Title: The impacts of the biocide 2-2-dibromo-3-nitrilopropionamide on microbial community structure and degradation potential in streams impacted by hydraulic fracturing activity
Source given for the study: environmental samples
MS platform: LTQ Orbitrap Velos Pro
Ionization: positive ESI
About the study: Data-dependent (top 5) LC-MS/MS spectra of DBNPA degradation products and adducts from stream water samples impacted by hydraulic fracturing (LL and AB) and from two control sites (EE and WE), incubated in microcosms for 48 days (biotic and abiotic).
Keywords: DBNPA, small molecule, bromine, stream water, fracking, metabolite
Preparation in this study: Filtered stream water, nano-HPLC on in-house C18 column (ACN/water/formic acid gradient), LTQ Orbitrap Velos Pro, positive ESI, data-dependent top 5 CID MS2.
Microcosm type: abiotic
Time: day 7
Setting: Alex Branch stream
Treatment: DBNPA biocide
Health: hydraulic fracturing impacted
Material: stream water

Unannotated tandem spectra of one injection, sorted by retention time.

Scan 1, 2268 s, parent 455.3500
above 20% of base peak: 209.165	210.168	337.232	436.336	455.350. 5-20%: 210.149	211.152	226.191	227.195	336.228	418.326	437.339. below 5%: 327.284.

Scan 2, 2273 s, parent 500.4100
above 20% of base peak: 338.216	355.242	456.326	482.306. 5-20%: 337.214	354.239	356.226	372.268	383.238	386.321	446.284	455.296	464.295	482.266	483.289. below 5%: 427.265.

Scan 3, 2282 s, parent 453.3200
above 20% of base peak: 435.336. 5-20%: 209.166	226.193	336.230.

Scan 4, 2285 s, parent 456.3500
above 20% of base peak: 210.168	437.339	456.352. 5-20%: 209.165	211.172	226.191	227.195	337.232	338.234	419.329. below 5%: 211.152	435.333.

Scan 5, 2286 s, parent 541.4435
above 20% of base peak: 523.360	524.344. 5-20%: 201.102	244.202	298.176	337.212	354.239	414.308. below 5%: 453.343	506.106	523.112.

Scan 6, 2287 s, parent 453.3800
above 20% of base peak: 435.333. 5-20%: 209.165	336.228. below 5%: 226.191.

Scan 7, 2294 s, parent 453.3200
above 20% of base peak: 435.333. 5-20%: 209.165	226.192	336.228.

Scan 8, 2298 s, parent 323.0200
above 20% of base peak: 304.024	305.028	323.019. 5-20%: 251.034	295.024.

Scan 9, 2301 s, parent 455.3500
above 20% of base peak: 209.165	436.336	455.349. 5-20%: 210.149	210.168	211.152	226.191	227.195	336.228	337.231	418.326	437.339. below 5%: 327.284.

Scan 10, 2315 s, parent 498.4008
above 20% of base peak: 337.214	382.236	454.350	481.304	481.341. 5-20%: 157.162	272.197	294.680	309.334	312.243	334.133	354.241	355.225	372.814	382.271	451.678	454.293	455.326	463.295	464.422	482.344.

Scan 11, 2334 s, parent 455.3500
above 20% of base peak: 209.165	210.168	337.232	436.336	455.349. 5-20%: 210.149	211.152	226.191	227.195	336.228	418.326	437.339. below 5%: 327.284.

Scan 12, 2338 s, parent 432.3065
above 20% of base peak: 320.919	322.916	387.090	414.061	415.064. 5-20%: 208.953	210.950	318.922	321.923. below 5%: 414.144.

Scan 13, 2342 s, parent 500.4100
above 20% of base peak: 337.212	338.216	355.224	356.227	369.257	383.237	482.284	482.308	482.342. 5-20%: 211.153	242.139	255.171	256.175	273.201	354.240	355.239	358.269	359.273	368.253	382.233	383.965	453.335	454.310	455.294	469.311	472.323. below 5%: 224.128	249.996	400.698	437.284	483.295	483.317	498.015.

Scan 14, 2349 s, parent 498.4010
above 20% of base peak: 337.214	355.224	382.236	481.304	481.340. 5-20%: 245.186	255.171	272.198	354.240	368.256	454.293	454.349	455.326	463.295	471.354	481.106	482.289	482.345. below 5%: 445.284.

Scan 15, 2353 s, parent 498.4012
above 20% of base peak: 453.346	481.341. 5-20%: 354.240	470.374	480.356	481.105. below 5%: 337.213.

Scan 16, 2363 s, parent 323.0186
above 20% of base peak: 304.024	323.019. 5-20%: 251.034	295.024	305.028	305.222. below 5%: 196.133.

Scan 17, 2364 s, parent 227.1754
above 20% of base peak: 210.168. 5-20%: 100.112	120.024	164.146.

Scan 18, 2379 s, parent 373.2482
above 20% of base peak: 337.212	355.223	373.248. 5-20%: 228.175	245.201.

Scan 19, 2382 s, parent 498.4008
above 20% of base peak: 481.304	481.341. 5-20%: 255.171	337.214	354.240	355.224	382.236	471.355	482.322. below 5%: 482.347.

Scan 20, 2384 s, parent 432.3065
above 20% of base peak: 210.950	320.919	322.916	387.090	414.078	414.145. 5-20%: 208.953	216.123	318.922	319.926	321.923	369.088	415.065. below 5%: 120.023	217.127.

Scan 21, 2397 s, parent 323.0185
above 20% of base peak: 304.024	323.019. 5-20%: 251.034	295.024	305.028	305.222. below 5%: 196.133	223.039.

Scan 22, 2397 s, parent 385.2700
above 20% of base peak: 334.728	376.270. 5-20%: 234.178	312.738	335.229	353.207	362.738	368.077	376.771. below 5%: 314.711.

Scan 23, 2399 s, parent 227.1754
above 20% of base peak: 164.145	210.168. 5-20%: 120.024. below 5%: 100.112.

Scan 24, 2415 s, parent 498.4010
above 20% of base peak: 481.341. 5-20%: 255.171	337.213	355.224	471.356	482.323. below 5%: 354.240.

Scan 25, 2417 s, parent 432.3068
above 20% of base peak: 320.919	322.916	387.091	414.079	414.145. 5-20%: 120.024	208.953	210.950	318.922	319.926	321.922	333.200	369.087	414.929	415.063. below 5%: 332.198.

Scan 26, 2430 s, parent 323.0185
above 20% of base peak: 304.024	323.019. 5-20%: 251.034	295.024	305.222. below 5%: 196.133	223.039	305.028.

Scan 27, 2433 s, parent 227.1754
above 20% of base peak: 120.024	210.168. 5-20%: 164.146.

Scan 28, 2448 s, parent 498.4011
above 20% of base peak: 481.341	482.325. 5-20%: 255.172	337.214	344.293	354.240	355.224	382.272	454.329. below 5%: 244.203	272.235	372.287	471.356.

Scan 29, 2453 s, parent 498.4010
above 20% of base peak: 453.346	481.339. 5-20%: 152.900	221.916	337.215	383.240	383.820	403.976	453.168	470.373	480.275	480.353. below 5%: 130.017	394.233.

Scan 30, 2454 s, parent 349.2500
above 20% of base peak: 282.194	321.051	340.733. 5-20%: 277.202	290.707	291.199	303.040	331.071	340.242. below 5%: 285.715.

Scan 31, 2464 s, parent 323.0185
above 20% of base peak: 304.024	323.019. 5-20%: 251.034	295.024	305.028	305.222. below 5%: 223.039.

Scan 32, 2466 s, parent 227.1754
above 20% of base peak: 210.168. 5-20%: 120.024	164.146.

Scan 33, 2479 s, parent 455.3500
above 20% of base peak: 436.336	455.349. 5-20%: 209.165	210.168	226.191	336.228	337.232	418.326. below 5%: 227.195.

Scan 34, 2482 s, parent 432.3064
above 20% of base peak: 320.919	322.916	414.062	414.078. 5-20%: 120.024	208.953	210.950	318.922	321.923	387.090	414.146	415.064.

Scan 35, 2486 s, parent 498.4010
above 20% of base peak: 453.346	480.332	481.341. 5-20%: 145.005	147.879	151.804	230.271	295.125	337.214	354.241	355.243	369.240	371.301	382.234	383.240	383.274	418.184	453.162. below 5%: 129.944	155.868	164.801	167.996	173.823	177.840	191.838	198.890	250.051	256.765	289.942	326.056	387.668	491.876.

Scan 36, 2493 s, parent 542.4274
above 20% of base peak: 201.102	498.365	524.344. 5-20%: 202.106	298.176	337.211	355.223	481.338	524.090	524.124.

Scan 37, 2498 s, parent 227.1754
above 20% of base peak: 210.168. 5-20%: 100.112	120.024	164.146.

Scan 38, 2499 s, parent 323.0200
above 20% of base peak: 304.024	323.019. 5-20%: 305.028. below 5%: 295.024.

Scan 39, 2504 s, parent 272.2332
above 20% of base peak: 255.170. 5-20%: 120.024	190.994. below 5%: 192.992.

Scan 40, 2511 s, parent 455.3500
above 20% of base peak: 436.336	455.350. 5-20%: 209.165	210.168	226.191	336.228	337.232	418.326. below 5%: 227.195	437.339.
